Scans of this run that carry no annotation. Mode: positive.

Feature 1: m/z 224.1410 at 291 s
58.066  22; 60.081  32; 79.054  76; 91.055  18; 93.070  310; 97.970  42; 99.968  15; 101.951  280; 119.048  31; 121.066  292; 138.975  34; 139.970  20; 141.958  35; 142.981  20; 164.039  22; 165.056  999; 166.059  120; 182.962  17

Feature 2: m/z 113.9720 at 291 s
58.067  134; 59.071  261; 73.988  226; 77.040  999; 89.040  430; 90.046  186; 95.048  139; 98.982  215; 102.060  168

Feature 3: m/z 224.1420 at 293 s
58.065  50; 60.082  47; 79.054  78; 91.055  30; 93.070  320; 97.967  58; 99.967  29; 101.950  265; 119.052  52; 121.065  381; 137.966  42; 141.934  22; 141.959  48; 142.977  39; 165.055  999; 166.059  82; 182.964  35; 185.113  23

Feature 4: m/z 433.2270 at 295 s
111.044  56; 129.056  16; 155.071  999; 156.075  86; 173.082  270; 174.084  26; 199.098  33; 217.107  276; 218.111  28; 261.133  64; 345.155  61; 371.168  12; 389.181  285; 390.185  63; 391.188  12

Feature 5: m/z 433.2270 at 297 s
111.045  57; 155.071  999; 155.108  25; 156.075  135; 173.083  265; 175.090  23; 175.150  23; 217.107  369; 218.108  30; 249.055  45; 261.135  49; 295.051  28; 345.156  31; 389.179  271; 389.203  28; 390.100  22; 390.186  84; 390.202  20

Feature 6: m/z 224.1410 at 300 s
58.065  41; 60.082  46; 77.037  31; 79.054  86; 91.055  46; 93.071  315; 97.968  79; 101.950  271; 119.051  35; 121.065  356; 122.068  47; 137.966  38; 138.970  41; 141.963  26; 142.973  30; 165.055  999; 166.058  161; 182.957  29

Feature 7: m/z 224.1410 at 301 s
58.065  22; 60.082  34; 79.054  104; 91.054  26; 93.070  276; 94.075  41; 97.969  37; 99.969  21; 101.950  272; 119.049  61; 121.067  326; 122.069  25; 138.971  57; 141.957  40; 142.979  39; 165.055  999; 166.058  160; 192.064  24

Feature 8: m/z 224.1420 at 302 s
77.037  22; 79.055  79; 80.060  23; 91.055  22; 93.070  317; 94.071  26; 97.968  38; 99.969  23; 101.950  237; 119.050  30; 121.066  214; 122.068  37; 137.964  35; 141.961  27; 142.978  28; 165.055  999; 166.060  119; 181.066  21

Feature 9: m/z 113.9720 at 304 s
58.064  852; 59.071  521; 77.045  969; 77.879  999; 91.054  617; 95.052  822

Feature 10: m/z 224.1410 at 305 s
58.066  28; 60.079  34; 79.055  129; 91.054  38; 93.070  391; 94.072  34; 97.969  52; 101.950  258; 119.050  71; 121.065  375; 122.070  40; 138.971  30; 141.960  69; 142.976  44; 147.048  20; 149.018  19; 165.055  999; 166.058  100

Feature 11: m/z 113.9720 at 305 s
59.072  569; 65.041  999; 69.071  389; 74.102  222; 77.040  347; 84.063  208; 90.044  579; 93.875  264; 98.987  428

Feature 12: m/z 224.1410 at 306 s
60.078  32; 79.054  108; 91.053  30; 93.071  338; 97.968  68; 99.970  25; 101.951  307; 119.050  59; 121.066  317; 122.064  21; 137.967  38; 138.968  28; 141.938  21; 141.962  64; 142.978  20; 165.055  999; 166.058  112; 182.962  26

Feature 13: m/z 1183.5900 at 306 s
625.160  999; 626.149  191; 626.171  92; 671.048  68; 796.384  52; 865.925  57; 1024.705  53; 1038.458  71; 1085.515  57

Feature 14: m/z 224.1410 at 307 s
58.066  20; 60.080  21; 79.055  59; 91.056  24; 93.070  345; 94.074  37; 97.969  55; 99.969  23; 101.951  294; 119.048  44; 120.054  26; 121.066  271; 122.068  40; 141.958  25; 165.055  999; 166.059  122; 175.146  21; 182.962  46

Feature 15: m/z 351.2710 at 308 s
119.084  65; 121.100  95; 133.098  140; 135.117  155; 145.105  112; 147.118  198; 149.133  200; 159.112  82; 161.132  248; 171.119  62; 173.131  71; 175.149  136; 185.133  77; 187.151  63; 241.195  200; 259.206  999; 260.211  224; 333.242  76

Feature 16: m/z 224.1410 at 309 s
58.064  28; 60.082  21; 79.054  117; 91.057  19; 93.070  258; 97.970  42; 101.951  358; 103.058  32; 109.099  22; 119.050  49; 121.066  285; 138.966  32; 141.960  21; 142.978  46; 165.056  999; 166.059  124; 175.153  21; 182.963  19

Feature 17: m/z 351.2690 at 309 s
83.091  131; 95.088  185; 103.076  424; 121.103  197; 135.115  125; 147.117  404; 159.121  167; 161.135  295; 173.132  114; 175.151  306; 191.097  124; 199.149  184; 213.130  123; 241.193  441; 259.206  999; 260.206  435; 277.212  125; 317.132  109

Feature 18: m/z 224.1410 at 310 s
58.066  43; 79.054  57; 93.070  353; 94.073  33; 97.969  44; 101.951  318; 119.051  44; 121.066  288; 122.070  49; 137.963  29; 141.937  42; 142.974  45; 165.055  999; 166.049  39; 166.059  121; 175.146  36; 182.964  44; 187.129  106

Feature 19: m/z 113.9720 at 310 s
58.064  399; 59.074  229; 71.953  101; 75.025  96; 77.038  999; 82.016  292; 89.036  163

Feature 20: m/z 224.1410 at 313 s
79.054  27; 91.055  35; 93.071  163; 95.085  34; 97.968  33; 101.951  141; 119.047  20; 121.064  155; 142.978  22; 165.056  644; 166.060  54; 169.118  76; 175.148  32; 182.125  82; 186.131  122; 187.131  999; 195.005  47; 205.142  36

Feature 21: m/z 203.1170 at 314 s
107.084  664; 119.959  722; 120.954  717; 121.044  955; 124.969  786; 134.058  562; 135.113  862; 145.015  699; 145.098  566; 147.083  759; 147.119  575; 161.096  670; 161.130  761; 163.108  999; 163.118  609; 165.130  924; 165.990  789; 177.082  567

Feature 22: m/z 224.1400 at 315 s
60.080  29; 79.055  92; 91.054  47; 93.071  256; 95.086  44; 97.969  35; 101.950  217; 109.100  58; 119.050  35; 121.065  347; 122.070  31; 137.963  29; 141.959  34; 142.975  44; 165.055  999; 166.060  112; 175.146  65; 187.131  87

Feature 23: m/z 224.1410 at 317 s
58.063  36; 60.079  37; 79.055  71; 83.085  31; 91.054  43; 93.070  294; 95.087  78; 97.969  44; 101.951  230; 119.049  53; 121.066  287; 122.067  27; 138.971  31; 142.975  44; 165.055  999; 166.059  67; 175.149  102; 182.966  59

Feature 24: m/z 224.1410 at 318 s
79.054  121; 91.054  36; 93.070  267; 95.086  69; 97.971  31; 101.951  246; 109.103  77; 119.048  63; 121.065  291; 122.065  32; 141.964  37; 142.977  37; 165.055  999; 166.056  120; 175.149  68; 182.965  50; 187.130  32; 193.161  70

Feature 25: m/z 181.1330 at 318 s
95.085  144; 97.969  427; 98.962  999; 99.968  117; 100.935  88; 100.956  364; 102.954  90; 107.086  201; 111.045  407; 121.103  250; 123.081  103; 125.061  326; 135.118  500; 139.074  209; 141.960  148; 145.101  380; 163.113  333; 164.117  113

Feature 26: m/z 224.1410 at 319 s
60.081  48; 79.054  54; 81.070  34; 83.085  36; 91.055  39; 93.070  340; 95.085  78; 97.970  40; 101.950  275; 109.101  47; 119.049  36; 121.065  321; 138.969  39; 165.054  999; 166.058  85; 175.147  107; 193.157  41; 211.169  34

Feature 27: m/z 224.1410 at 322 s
58.067  33; 60.080  31; 79.055  95; 83.084  36; 93.070  391; 95.086  98; 97.969  55; 101.951  320; 109.102  119; 121.065  277; 133.101  42; 137.097  33; 141.939  30; 142.979  40; 165.055  999; 166.058  110; 175.150  98; 193.164  31

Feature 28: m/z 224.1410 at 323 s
79.055  100; 81.071  82; 83.086  86; 91.054  55; 93.070  319; 94.074  41; 95.085  76; 101.951  289; 109.102  88; 119.051  54; 121.065  370; 142.977  47; 165.055  999; 166.058  115; 175.149  119; 182.963  41; 193.161  53; 207.033  138

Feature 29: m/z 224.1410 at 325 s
60.080  47; 79.054  78; 91.054  29; 93.070  306; 95.087  41; 97.971  43; 99.971  35; 101.951  236; 119.050  56; 121.066  265; 165.055  999; 166.059  94; 175.148  41; 182.964  44; 193.159  29; 207.031  114; 208.032  47; 209.025  44

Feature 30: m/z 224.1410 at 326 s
79.054  55; 93.070  308; 99.968  25; 101.951  205; 119.049  47; 121.066  342; 122.068  29; 123.013  53; 137.965  28; 141.935  22; 142.977  24; 165.055  999; 166.058  110; 167.000  67; 182.966  47; 185.012  60; 185.025  27; 207.034  21

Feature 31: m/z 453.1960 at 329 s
111.045  48; 149.024  51; 155.071  999; 156.074  87; 193.050  389; 194.053  40; 237.076  550; 238.080  72; 281.102  206; 282.105  32; 303.088  17; 347.112  41; 365.123  153; 366.126  29; 391.139  25; 409.149  785; 410.152  181; 411.155  30

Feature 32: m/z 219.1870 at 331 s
92.049  37; 119.050  179; 119.091  42; 121.104  48; 135.046  41; 136.931  144; 142.064  62; 161.099  40; 161.134  59; 163.040  144; 178.121  150; 179.133  37; 203.143  999; 204.143  155

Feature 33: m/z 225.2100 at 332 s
61.040  30; 83.086  107; 100.113  999; 101.116  68; 143.119  311; 144.122  26; 165.055  35

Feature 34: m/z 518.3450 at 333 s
86.099  58; 104.108  423; 105.112  43; 149.142  28; 184.074  999; 185.076  33; 215.117  38; 258.105  31; 315.130  33; 331.076  41; 335.252  33; 375.988  31; 383.179  59; 395.263  30; 436.134  34; 481.076  31; 500.315  191; 501.313  99

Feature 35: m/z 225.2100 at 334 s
61.041  28; 83.086  125; 93.072  34; 100.113  999; 101.116  79; 101.950  40; 121.065  38; 143.119  338; 144.123  25; 165.056  142

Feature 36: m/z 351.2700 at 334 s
93.070  68; 119.085  59; 121.101  94; 133.102  117; 135.117  163; 145.107  60; 147.116  170; 149.133  118; 159.117  109; 161.134  190; 171.118  55; 175.148  122; 185.131  78; 231.211  66; 241.195  240; 242.200  51; 259.205  999; 260.209  233

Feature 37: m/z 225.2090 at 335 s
61.040  30; 79.056  46; 83.086  137; 93.070  209; 94.073  56; 99.971  27; 100.113  999; 101.117  95; 101.950  192; 121.066  215; 143.119  321; 144.119  30; 165.056  618; 166.058  74

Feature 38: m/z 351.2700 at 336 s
95.084  92; 105.070  57; 107.086  75; 119.087  80; 121.101  152; 133.101  85; 135.118  154; 147.117  225; 149.132  141; 159.116  68; 161.133  237; 163.148  63; 175.150  151; 185.134  79; 231.210  85; 241.194  268; 259.206  999; 260.208  227

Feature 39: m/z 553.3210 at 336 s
184.073  999

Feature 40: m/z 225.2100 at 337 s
79.055  97; 83.086  113; 93.070  412; 94.078  44; 99.968  48; 100.113  956; 101.118  60; 101.951  403; 119.049  47; 121.064  503; 122.068  63; 138.083  33; 142.975  60; 143.119  202; 143.962  38; 165.055  999; 166.060  153; 175.142  39

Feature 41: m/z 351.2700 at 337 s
107.087  54; 119.086  98; 121.098  123; 133.103  95; 135.117  131; 145.100  84; 147.118  189; 149.133  118; 159.117  71; 161.133  269; 171.118  76; 173.132  71; 175.148  136; 185.133  109; 231.211  93; 241.194  279; 259.205  999; 260.209  224

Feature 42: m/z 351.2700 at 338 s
107.085  71; 121.101  109; 133.102  130; 135.116  166; 147.117  262; 149.133  137; 159.118  96; 161.133  218; 163.148  66; 171.118  58; 173.133  74; 175.149  120; 185.132  85; 231.212  88; 241.194  324; 242.197  62; 259.206  999; 260.209  197

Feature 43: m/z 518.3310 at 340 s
183.125  26; 184.074  74; 191.182  18; 201.127  40; 209.131  18; 211.152  43; 401.325  64; 419.328  73; 473.153  44; 473.328  17; 478.145  66; 479.152  999; 480.155  354; 481.106  24; 481.155  56; 501.319  17; 512.198  22; 512.706  19

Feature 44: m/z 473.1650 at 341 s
149.024  96; 175.040  17; 193.050  67; 219.066  17; 297.041  15; 341.066  188; 342.070  36; 385.093  434; 386.096  110; 387.099  22; 429.118  999; 430.121  247; 431.124  40

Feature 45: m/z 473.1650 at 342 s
149.024  87; 175.038  18; 193.050  63; 219.067  17; 297.036  24; 341.067  156; 342.063  36; 385.092  399; 386.096  101; 387.095  23; 427.361  19; 429.119  999; 430.123  225; 431.122  51; 446.375  15; 455.351  44

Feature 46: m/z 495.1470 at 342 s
69.071  317; 119.085  366; 157.104  326; 213.110  478; 229.160  265; 245.156  326; 247.169  335; 251.183  586; 305.179  252; 341.172  326; 378.818  308; 394.291  278; 395.040  421; 417.315  452; 419.332  999; 435.319  387; 437.336  634; 453.338  313

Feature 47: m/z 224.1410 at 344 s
60.081  28; 79.055  81; 83.085  26; 93.070  310; 94.076  30; 97.969  34; 99.970  28; 100.113  156; 101.950  205; 119.049  48; 121.066  196; 122.064  17; 137.964  25; 141.942  18; 142.976  20; 143.121  50; 165.055  999; 166.059  114

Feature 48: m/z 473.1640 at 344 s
88.076  92; 105.069  78; 133.051  44; 149.025  49; 171.099  48; 184.077  49; 193.047  116; 209.212  41; 239.174  55; 306.138  44; 335.257  72; 341.072  192; 351.131  64; 385.093  423; 386.097  119; 429.118  999; 430.123  53; 457.322  79

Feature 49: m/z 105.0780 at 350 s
64.017  202; 65.026  56; 66.036  132; 77.039  999; 79.047  57; 79.055  301; 80.053  146; 81.034  95; 88.077  66; 103.057  529

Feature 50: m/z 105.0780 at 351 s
65.038  999; 70.066  194; 77.041  275; 79.051  611; 79.058  225; 103.059  500

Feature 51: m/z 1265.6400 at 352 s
163.060  576; 295.104  316; 309.083  371; 321.080  289; 339.093  968; 407.330  520; 419.330  851; 420.332  249; 425.342  313; 437.343  999; 438.343  301; 455.352  457; 479.350  436; 497.364  999; 498.364  364; 515.372  587; 555.383  345; 613.374  251

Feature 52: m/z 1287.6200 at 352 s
419.332  58; 597.416  50; 625.155  999; 626.158  192; 627.163  48; 685.406  155; 686.404  66

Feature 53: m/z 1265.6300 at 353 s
163.061  465; 321.081  245; 339.092  999; 407.333  716; 419.330  766; 420.334  270; 425.343  420; 437.343  869; 438.346  328; 449.341  248; 455.353  401; 479.352  310; 497.361  719; 498.361  263; 567.383  273; 585.396  339; 603.402  286; 673.390  245

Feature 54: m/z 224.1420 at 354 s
58.066  22; 77.041  16; 79.054  69; 93.070  314; 94.073  15; 97.963  18; 98.966  22; 99.968  18; 100.112  82; 101.951  197; 119.048  30; 121.067  227; 122.072  38; 137.964  23; 138.967  19; 165.056  999; 166.059  91; 182.960  19

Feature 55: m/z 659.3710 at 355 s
207.098  397; 208.102  58; 239.128  84; 269.136  168; 283.152  999; 284.154  61; 345.191  74; 359.205  290; 360.210  55; 419.332  62; 420.334  90; 438.330  84; 438.351  51; 497.078  62; 569.102  78; 597.321  161; 598.326  67; 627.330  52

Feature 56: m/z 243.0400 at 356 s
72.044  999; 76.022  173; 133.053  207; 136.022  142; 149.030  219; 153.979  787; 154.985  185; 155.975  70; 162.079  524; 163.085  85; 164.041  377; 178.056  120; 179.064  864; 180.068  114; 194.052  76; 195.059  418; 197.968  90; 225.015  85

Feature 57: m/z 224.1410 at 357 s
58.065  32; 77.040  24; 79.054  111; 91.054  46; 93.070  297; 94.074  37; 99.970  42; 100.111  61; 101.951  210; 119.050  44; 120.058  24; 121.065  253; 137.966  20; 141.938  25; 143.119  27; 165.055  999; 166.060  82; 182.959  30

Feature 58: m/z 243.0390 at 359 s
72.044  797; 76.022  97; 124.085  74; 133.054  162; 135.012  85; 149.031  124; 153.981  769; 154.987  205; 162.077  350; 163.085  195; 164.041  352; 179.064  999; 180.067  101; 194.051  94; 195.059  303; 196.062  78; 197.966  79; 225.015  75

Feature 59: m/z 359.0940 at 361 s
328.057  516; 329.027  49; 329.058  110; 330.033  48; 344.054  999; 345.056  212

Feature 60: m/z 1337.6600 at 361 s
131.051  399; 145.050  138; 163.060  546; 295.103  399; 309.085  166; 321.083  217; 339.092  886; 419.330  603; 420.332  191; 437.342  280; 479.351  156; 537.371  350; 538.372  213; 555.381  999; 556.388  287; 627.407  138; 731.410  164; 1330.587  245

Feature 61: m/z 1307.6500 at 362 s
131.050  513; 163.061  457; 295.105  242; 309.082  225; 339.092  639; 407.330  233; 419.333  541; 420.337  205; 437.342  250; 479.349  192; 497.362  199; 537.371  518; 538.377  294; 555.383  999; 556.385  391; 627.405  216; 731.414  489; 732.415  280

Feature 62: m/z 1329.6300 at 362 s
131.051  81; 419.333  97; 625.157  999; 626.165  277; 727.417  686; 728.418  312; 729.426  82; 1138.435  59

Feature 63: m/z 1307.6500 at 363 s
131.050  405; 163.060  384; 201.128  200; 295.101  260; 309.083  233; 339.093  559; 401.321  219; 407.331  224; 419.331  556; 437.340  208; 537.372  587; 538.377  226; 555.384  999; 556.386  445; 585.393  195; 627.405  198; 731.414  635; 732.417  313

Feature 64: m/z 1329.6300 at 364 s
131.049  57; 625.157  999; 626.161  264; 627.162  47; 727.420  602; 728.423  292

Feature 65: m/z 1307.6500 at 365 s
131.050  464; 163.061  417; 295.102  264; 309.082  188; 321.083  177; 339.093  599; 401.319  220; 407.331  220; 419.332  545; 479.353  218; 537.373  593; 538.373  290; 555.383  999; 556.389  465; 585.395  199; 627.406  260; 731.415  527; 732.420  300

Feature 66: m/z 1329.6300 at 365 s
625.160  999; 626.165  293; 627.163  66; 727.414  648; 728.418  257; 729.422  66

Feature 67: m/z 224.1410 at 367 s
58.066  26; 60.080  25; 77.036  29; 79.054  97; 91.056  22; 93.071  435; 94.074  49; 100.114  77; 101.951  226; 121.065  248; 122.071  49; 138.972  24; 141.938  19; 142.974  24; 143.120  24; 165.056  999; 166.060  138; 182.960  17

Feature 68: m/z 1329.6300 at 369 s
625.159  935; 626.141  70; 626.172  132; 727.420  999; 728.416  491; 728.457  90; 729.423  134; 1301.559  84

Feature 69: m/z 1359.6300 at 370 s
335.109  467; 599.751  452; 655.162  999; 656.164  662; 660.131  728; 727.399  290; 727.424  516; 728.441  311; 743.380  270; 777.433  295; 901.528  280; 1068.542  855; 1188.503  354; 1252.483  320; 1281.059  369; 1313.544  497; 1331.559  320; 1343.611  275

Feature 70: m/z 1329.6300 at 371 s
405.318  97; 419.332  211; 420.326  118; 437.343  105; 553.379  102; 595.374  122; 625.160  874; 626.168  308; 645.409  97; 727.412  999; 727.443  349; 728.423  397; 743.392  102; 1198.545  118; 1299.037  133; 1314.417  100; 1314.628  157; 1315.449  121

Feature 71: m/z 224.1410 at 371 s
58.067  34; 60.080  57; 79.054  70; 83.087  37; 91.053  37; 93.071  392; 95.088  53; 99.972  35; 100.113  86; 101.951  132; 119.052  43; 121.066  419; 138.965  27; 141.935  30; 143.118  42; 165.055  999; 166.060  144; 182.962  27

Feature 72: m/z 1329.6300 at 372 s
419.335  94; 625.162  999; 626.162  224; 727.416  858; 728.422  413; 729.424  194

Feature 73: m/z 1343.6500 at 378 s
157.062  203; 281.191  314; 303.203  208; 314.097  238; 339.089  263; 435.324  621; 437.346  336; 453.338  393; 575.377  393; 625.154  999; 625.184  511; 626.162  395; 638.166  257; 641.138  198; 715.377  211; 741.437  996; 742.445  400; 905.497  282

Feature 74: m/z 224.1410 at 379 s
58.068  25; 60.079  59; 79.055  90; 91.053  28; 93.071  334; 94.077  29; 97.967  22; 99.971  26; 100.112  48; 101.951  236; 119.050  57; 121.066  281; 122.069  24; 138.973  28; 142.978  27; 165.056  999; 166.058  116; 182.966  40

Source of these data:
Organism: Camellia sinensis
Material: green tea
Project: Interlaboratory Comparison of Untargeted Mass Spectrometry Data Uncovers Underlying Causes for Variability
